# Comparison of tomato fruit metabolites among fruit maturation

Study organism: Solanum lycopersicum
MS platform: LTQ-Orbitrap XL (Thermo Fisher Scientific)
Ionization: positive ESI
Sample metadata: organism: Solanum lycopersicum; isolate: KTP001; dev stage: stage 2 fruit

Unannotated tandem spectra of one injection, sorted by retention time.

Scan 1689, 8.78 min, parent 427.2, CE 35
247.0  5, 265.0  100, 268.9  3, 381.0  7, 409.0  4

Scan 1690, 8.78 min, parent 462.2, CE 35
265.0  55, 300.3  3, 425.9  20, 426.7  100, 443.8  5, 444.7  38

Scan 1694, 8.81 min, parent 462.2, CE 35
265.1  49, 425.7  13, 426.8  100, 443.2  3, 444.0  4, 444.7  32

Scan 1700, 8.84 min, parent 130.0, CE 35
83.8  26, 101.9  1, 111.9  1, 129.9  100

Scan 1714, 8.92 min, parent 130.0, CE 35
83.8  26, 101.9  1, 111.9  1, 112.9  1, 129.8  100

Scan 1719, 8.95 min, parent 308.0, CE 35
178.9  4, 201.8  11, 208.0  3, 209.0  6, 222.6  2, 243.9  43, 245.0  5, 262.0  3, 263.0  2, 265.8  36, 272.1  2, 279.8  80, 281.0  2, 289.3  3, 290.0  10, 291.1  3, 302.1  2, 308.0  100

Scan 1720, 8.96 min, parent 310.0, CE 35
113.9  4, 146.8  2, 147.9  2, 201.8  6, 203.9  8, 208.0  3, 209.1  3, 210.9  2, 244.0  15, 245.2  4, 245.9  30, 247.0  4, 264.1  2, 267.8  37, 269.0  2, 281.9  87, 292.0  8, 309.9  100

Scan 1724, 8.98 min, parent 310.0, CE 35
114.0  5, 146.9  2, 201.8  4, 203.9  9, 207.9  2, 208.9  2, 244.0  21, 245.9  34, 246.9  7, 267.9  32, 281.9  100, 292.0  6, 309.9  97

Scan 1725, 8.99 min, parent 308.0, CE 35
174.8  3, 179.0  3, 201.9  14, 207.9  2, 208.9  3, 243.9  44, 245.0  8, 263.2  2, 265.7  35, 266.8  2, 272.2  2, 279.9  81, 281.0  3, 290.0  11, 290.9  4, 308.0  100

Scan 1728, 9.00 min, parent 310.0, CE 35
113.9  5, 174.7  3, 202.0  2, 203.7  10, 208.0  3, 208.9  3, 243.9  18, 245.0  4, 245.9  28, 247.0  7, 265.2  2, 267.8  36, 281.9  100, 292.1  10, 309.9  100

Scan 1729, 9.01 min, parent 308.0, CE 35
174.8  3, 178.9  3, 180.1  2, 201.8  16, 208.0  4, 209.0  5, 237.9  2, 243.9  47, 244.9  7, 263.0  2, 265.9  33, 267.0  2, 272.0  2, 273.1  3, 279.9  75, 280.9  3, 290.0  10, 291.0  4, 298.7  2, 307.9  100

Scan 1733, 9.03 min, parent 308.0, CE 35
174.9  4, 178.8  3, 201.9  9, 208.0  4, 209.0  4, 222.9  2, 243.9  49, 245.0  10, 263.1  3, 265.8  36, 279.9  81, 280.8  3, 290.0  10, 290.8  4, 307.9  100

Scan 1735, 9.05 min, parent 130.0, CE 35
83.8  25, 101.9  1, 112.0  1, 129.9  100

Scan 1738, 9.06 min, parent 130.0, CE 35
83.9  25, 101.9  1, 111.9  1, 129.8  100

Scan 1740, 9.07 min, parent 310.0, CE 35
113.9  5, 201.9  2, 203.9  9, 207.9  3, 209.0  2, 243.9  20, 245.9  30, 246.9  4, 267.8  37, 281.9  96, 292.0  7, 301.1  3, 309.9  100

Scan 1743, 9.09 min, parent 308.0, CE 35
174.9  2, 178.8  4, 184.9  3, 201.9  12, 208.0  3, 208.9  5, 243.9  48, 245.0  6, 263.0  3, 265.8  32, 266.8  2, 279.9  87, 280.9  2, 290.0  7, 291.0  5, 307.9  100

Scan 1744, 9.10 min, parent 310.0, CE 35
113.9  4, 176.8  2, 201.8  4, 203.9  9, 207.8  2, 209.0  3, 244.0  19, 245.8  30, 247.0  3, 265.1  2, 268.0  36, 281.9  100, 292.0  9, 309.9  94

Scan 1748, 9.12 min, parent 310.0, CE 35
113.9  6, 201.9  6, 203.8  8, 209.1  2, 210.0  3, 243.9  22, 246.0  33, 247.0  6, 265.1  2, 267.8  40, 268.8  3, 281.9  99, 292.1  9, 309.9  100

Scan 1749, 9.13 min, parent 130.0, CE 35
83.8  25, 101.9  1, 111.9  1, 112.8  1, 129.8  100

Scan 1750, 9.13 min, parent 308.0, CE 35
174.9  5, 178.9  4, 185.1  2, 201.8  9, 208.1  6, 209.0  3, 222.9  2, 238.0  1, 243.9  42, 245.0  8, 263.0  2, 265.8  30, 279.9  69, 280.9  4, 290.1  9, 291.1  5, 307.9  100

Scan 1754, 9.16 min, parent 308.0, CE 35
174.8  2, 178.9  4, 184.9  3, 201.9  12, 208.1  4, 208.9  5, 243.9  52, 245.0  9, 265.8  33, 280.0  84, 281.0  3, 289.9  10, 291.1  9, 298.5  2, 307.9  100

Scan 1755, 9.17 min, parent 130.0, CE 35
83.8  27, 101.9  1, 111.9  1, 129.8  100

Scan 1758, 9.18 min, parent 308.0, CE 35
174.8  3, 178.9  3, 185.0  3, 186.0  2, 201.9  14, 207.9  6, 208.9  4, 243.9  45, 244.9  7, 263.2  2, 265.8  35, 272.0  2, 273.0  2, 279.9  79, 281.0  2, 290.1  12, 291.1  10, 302.4  2, 307.9  100

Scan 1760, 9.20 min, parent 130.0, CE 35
83.8  27, 111.9  1, 129.8  100

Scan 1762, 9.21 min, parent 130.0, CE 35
83.8  27, 102.0  1, 111.9  1, 129.9  100

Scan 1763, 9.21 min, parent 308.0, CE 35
174.7  2, 179.0  3, 179.9  2, 184.9  2, 201.9  13, 207.9  2, 209.0  2, 236.2  2, 243.9  37, 244.9  8, 261.8  2, 265.8  32, 266.9  2, 279.9  75, 281.0  3, 289.4  2, 290.1  7, 291.0  10, 307.9  100

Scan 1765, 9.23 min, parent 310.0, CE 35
113.9  5, 201.9  3, 204.0  9, 208.1  2, 209.1  4, 244.0  16, 245.3  3, 245.9  30, 246.9  3, 248.3  2, 249.9  2, 265.2  2, 267.8  41, 268.7  2, 281.9  87, 282.8  2, 292.1  8, 293.2  3, 309.9  100

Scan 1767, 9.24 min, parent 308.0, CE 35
174.9  3, 179.1  4, 201.8  9, 207.9  3, 208.9  4, 243.9  42, 245.0  7, 263.1  3, 265.8  34, 267.0  2, 279.9  76, 280.9  3, 290.0  12, 291.1  11, 307.9  100

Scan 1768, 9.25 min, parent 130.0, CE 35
83.8  24, 101.9  1, 111.8  1, 112.9  1, 129.8  100

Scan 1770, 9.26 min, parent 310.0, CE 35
113.9  6, 202.0  4, 203.9  8, 209.0  2, 210.0  3, 243.9  22, 245.8  34, 246.9  4, 267.9  31, 282.0  96, 292.1  8, 309.9  100

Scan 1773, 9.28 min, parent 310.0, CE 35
114.0  6, 201.8  4, 203.8  9, 243.9  19, 245.2  5, 245.9  27, 247.0  5, 267.8  33, 281.9  81, 292.1  9, 309.8  100

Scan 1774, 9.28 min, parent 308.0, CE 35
113.9  1, 175.1  2, 177.7  2, 178.9  3, 202.0  12, 208.0  5, 209.0  4, 238.1  2, 243.9  41, 244.9  7, 262.9  2, 266.0  30, 279.9  66, 281.0  2, 290.1  8, 291.1  15, 307.9  100

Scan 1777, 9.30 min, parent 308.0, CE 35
114.0  1, 115.1  2, 174.9  3, 178.9  3, 201.9  10, 208.0  2, 209.0  2, 243.9  33, 244.9  5, 263.0  2, 265.8  30, 266.9  2, 272.7  2, 280.0  66, 281.0  2, 289.9  6, 291.1  14, 299.2  1, 307.9  100

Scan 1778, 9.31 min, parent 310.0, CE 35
113.9  5, 176.9  2, 201.8  4, 203.9  7, 208.0  3, 209.1  2, 244.0  13, 245.9  30, 246.9  5, 267.9  31, 281.9  95, 292.1  5, 309.9  100

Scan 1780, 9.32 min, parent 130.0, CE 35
83.8  25, 101.9  1, 111.8  1, 129.8  100

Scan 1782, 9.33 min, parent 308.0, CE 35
115.0  2, 174.9  2, 178.9  2, 201.8  13, 207.9  3, 208.9  5, 237.8  2, 243.9  38, 245.0  10, 261.9  2, 263.0  2, 265.8  35, 266.9  2, 272.9  2, 279.9  74, 281.0  3, 290.0  9, 291.1  13, 307.9  100

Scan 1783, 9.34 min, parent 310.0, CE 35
114.0  6, 201.7  3, 203.8  8, 208.1  2, 208.9  3, 239.9  3, 244.0  16, 245.9  34, 246.9  5, 267.8  40, 281.9  95, 292.0  6, 293.0  2, 309.9  100

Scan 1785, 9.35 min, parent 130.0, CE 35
83.8  26, 101.9  1, 111.9  1, 129.9  100

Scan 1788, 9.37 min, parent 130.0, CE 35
83.8  26, 101.9  1, 111.9  1, 129.8  100

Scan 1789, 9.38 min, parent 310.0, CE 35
114.0  8, 176.9  3, 201.9  3, 203.9  10, 207.9  2, 209.0  3, 215.0  2, 243.9  16, 244.9  2, 245.9  28, 247.0  4, 264.1  2, 265.1  3, 267.8  38, 282.0  90, 292.1  8, 309.9  100

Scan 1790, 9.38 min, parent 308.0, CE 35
174.9  3, 178.9  2, 201.9  9, 207.9  2, 209.0  4, 244.0  44, 245.0  7, 248.1  2, 262.2  2, 265.9  33, 266.9  3, 272.5  2, 279.9  73, 280.8  4, 290.0  14, 291.1  8, 299.0  2, 307.9  100

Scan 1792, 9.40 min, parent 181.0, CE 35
162.9  100, 180.9  6

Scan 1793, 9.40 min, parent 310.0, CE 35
113.8  6, 176.8  3, 201.8  4, 203.9  10, 208.9  3, 211.0  2, 243.9  15, 244.7  3, 245.9  35, 246.9  5, 267.9  37, 269.0  2, 281.9  89, 292.0  8, 309.8  100

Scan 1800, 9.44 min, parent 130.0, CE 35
83.8  26, 102.0  1, 111.9  1, 129.8  100

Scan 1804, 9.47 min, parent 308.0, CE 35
174.9  2, 178.8  3, 179.9  2, 201.9  9, 208.0  3, 209.0  2, 243.9  47, 245.0  9, 262.1  3, 263.0  2, 265.8  34, 267.0  3, 272.3  2, 273.2  2, 279.9  72, 280.9  4, 289.9  17, 290.9  6, 307.9  100

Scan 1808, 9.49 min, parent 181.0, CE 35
162.9  100, 180.9  6

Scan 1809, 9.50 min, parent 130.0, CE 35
83.8  26, 101.9  1, 111.9  1, 129.8  100

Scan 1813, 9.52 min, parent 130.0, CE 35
83.8  24, 102.0  1, 109.9  1, 111.9  1, 121.4  1, 129.8  100

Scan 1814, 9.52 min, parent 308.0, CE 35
174.9  2, 178.9  3, 201.8  13, 208.0  4, 209.0  5, 243.9  47, 245.0  8, 262.0  2, 265.9  37, 266.8  3, 272.3  2, 279.9  85, 281.0  5, 290.0  17, 291.0  5, 299.1  2, 307.9  100

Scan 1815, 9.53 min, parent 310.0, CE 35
113.9  5, 177.0  3, 201.9  4, 203.7  8, 208.0  2, 243.9  12, 245.8  25, 246.9  6, 267.9  30, 281.9  87, 282.8  2, 292.0  9, 309.9  100

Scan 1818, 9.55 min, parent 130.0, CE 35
73.9  1, 83.8  27, 101.9  1, 111.9  1, 129.8  100

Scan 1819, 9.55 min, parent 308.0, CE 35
178.9  4, 201.9  12, 208.1  3, 209.0  4, 243.9  48, 244.9  11, 262.0  3, 262.8  3, 265.8  33, 272.1  2, 272.9  2, 279.9  94, 281.0  3, 289.9  18, 290.8  5, 307.9  100

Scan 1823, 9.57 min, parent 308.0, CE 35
179.0  3, 180.0  2, 201.9  11, 208.0  4, 209.1  4, 244.0  44, 245.0  8, 262.2  3, 265.8  38, 272.9  2, 279.8  76, 280.9  3, 290.0  20, 291.0  4, 307.9  100

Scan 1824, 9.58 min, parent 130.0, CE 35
83.8  25, 111.9  1, 129.8  100

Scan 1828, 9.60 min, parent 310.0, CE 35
114.0  6, 147.9  4, 201.9  3, 204.0  6, 209.0  2, 210.5  2, 243.9  13, 244.9  2, 245.9  29, 247.0  5, 265.1  2, 267.8  35, 268.9  2, 281.9  96, 282.8  3, 292.0  7, 293.1  3, 309.9  100

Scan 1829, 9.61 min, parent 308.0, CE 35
174.9  3, 179.0  3, 201.8  14, 208.0  3, 209.0  5, 243.9  56, 245.0  11, 262.0  3, 262.9  4, 265.8  37, 272.2  3, 273.0  3, 279.9  95, 281.0  3, 289.9  19, 290.9  4, 307.9  100

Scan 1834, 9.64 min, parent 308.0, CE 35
174.9  2, 178.9  4, 181.9  2, 201.9  10, 208.0  3, 208.9  4, 215.9  2, 237.9  2, 243.9  41, 245.0  7, 262.0  2, 265.8  34, 266.9  2, 272.9  3, 279.8  78, 280.9  2, 289.9  17, 290.9  6, 307.9  100

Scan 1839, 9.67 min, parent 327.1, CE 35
146.9  5, 164.9  100, 308.9  7

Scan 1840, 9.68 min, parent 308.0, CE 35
174.8  4, 179.0  3, 201.9  11, 208.0  3, 209.0  3, 243.9  47, 245.0  8, 265.8  41, 272.0  2, 279.9  75, 281.0  4, 284.9  2, 289.9  11, 291.0  7, 307.9  100

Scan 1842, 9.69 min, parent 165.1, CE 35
146.9  100, 164.9  6

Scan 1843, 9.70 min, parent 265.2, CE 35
89.0  4, 97.8  2, 113.9  6, 114.9  9, 151.9  2, 177.0  46, 206.0  5, 218.9  2, 248.0  100, 265.1  84

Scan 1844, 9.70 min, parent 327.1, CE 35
146.9  4, 164.8  100, 309.0  8

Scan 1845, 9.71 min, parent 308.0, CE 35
174.8  2, 178.9  4, 201.9  17, 208.0  3, 208.8  4, 243.9  51, 245.1  9, 265.9  42, 266.9  3, 279.8  81, 280.9  3, 290.0  12, 290.9  3, 307.9  100
